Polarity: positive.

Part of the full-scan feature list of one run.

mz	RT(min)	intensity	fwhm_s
450.591	2.63	8.4e3	2
508.270	2.63	7.2e3	2
508.015	2.63	6.7e3	2
499.281	2.63	6.4e3	2
517.010	2.63	5.2e3	1
546.742	2.63	5.1e3	2
268.378	2.63	5.1e3	2
608.316	2.63	4.8e3	3
442.589	2.63	4.2e3	2
682.379	2.63	4.1e3	2
677.021	2.63	4.1e3	2
338.689	2.63	3.9e3	2
406.817	2.63	3.8e3	2
628.342	2.63	3.4e3	2
586.834	2.63	3.3e3	2
406.621	2.63	3.3e3	1
404.486	2.63	1.6e4	2
470.469	2.63	1.6e4	2
538.979	2.63	1.0e4	2
470.674	2.63	8.7e3	1
512.257	2.63	6.2e3	2
477.660	2.63	6.0e3	2
118.064	2.63	6.0e3	3
782.774	2.63	5.3e3	3
584.321	2.63	5.3e3	2
478.062	2.63	4.2e3	2
234.611	2.63	3.7e3	1
470.070	2.64	1.9e4	2
404.739	2.64	1.3e4	3
496.757	2.64	1.2e4	2
588.090	2.64	1.1e4	2
370.674	2.64	7.6e3	3
492.285	2.64	6.4e3	2
477.859	2.64	4.7e3	2
724.371	2.64	3.8e3	3
470.876	2.64	3.3e3	2
333.701	2.64	1.4e4	2
725.400	2.64	1.2e4	2
666.393	2.64	1.1e4	2
363.207	2.64	1.1e4	2
483.937	2.64	1.0e4	2
520.322	2.64	9.5e3	2
518.306	2.64	9.5e3	2
702.390	2.64	5.7e3	3
597.070	2.64	4.8e3	3
483.736	2.64	4.6e3	2
736.391	2.64	4.0e3	2
436.253	2.64	3.2e3	3
363.457	2.65	7.6e3	2
419.242	2.65	5.8e3	3
624.836	2.65	5.0e3	2
490.779	2.65	4.2e3	2
483.479	2.65	4.1e3	2
644.304	2.65	3.3e3	2
392.202	2.65	1.4e4	2
414.190	2.65	1.3e4	2
494.776	2.65	1.2e4	2
276.463	2.65	1.0e4	2
522.259	2.65	8.0e3	3
615.360	2.65	8.0e3	3
789.424	2.65	6.2e3	2
606.319	2.65	5.9e3	2
417.200	2.65	4.8e3	2
473.721	2.65	4.1e3	2
617.313	2.65	4.0e3	3
447.222	2.65	3.5e3	2
585.795	2.65	3.2e3	2
392.698	2.65	3.1e3	2
539.486	2.65	3.1e3	2
371.227	2.66	1.9e4	2
391.951	2.66	1.5e4	3
325.207	2.66	8.6e3	2
404.550	2.66	6.0e3	1
487.304	2.66	5.0e3	2
409.182	2.66	4.8e3	2
458.255	2.66	4.4e3	2
473.471	2.66	4.4e3	2
415.727	2.66	4.2e3	2
494.026	2.66	3.5e3	2
479.600	2.67	1.2e4	2
519.766	2.67	9.5e3	2
257.975	2.67	5.3e3	4
494.277	2.67	4.3e3	3
443.191	2.67	4.2e3	2
218.977	2.67	4.0e3	3
177.137	2.67	3.9e3	5
594.109	2.67	3.7e3	2
648.149	2.67	1.2e4	3
539.955	2.67	6.3e3	2
456.728	2.67	6.0e3	2
430.252	2.67	5.7e3	2
118.122	2.67	5.3e3	2
362.238	2.67	4.3e3	3
386.870	2.67	3.8e3	2
469.252	2.67	3.7e3	2
593.912	2.67	3.1e3	2
647.941	2.68	1.3e4	2
540.126	2.68	1.1e4	3
647.743	2.68	8.8e3	3
648.347	2.68	8.0e3	2
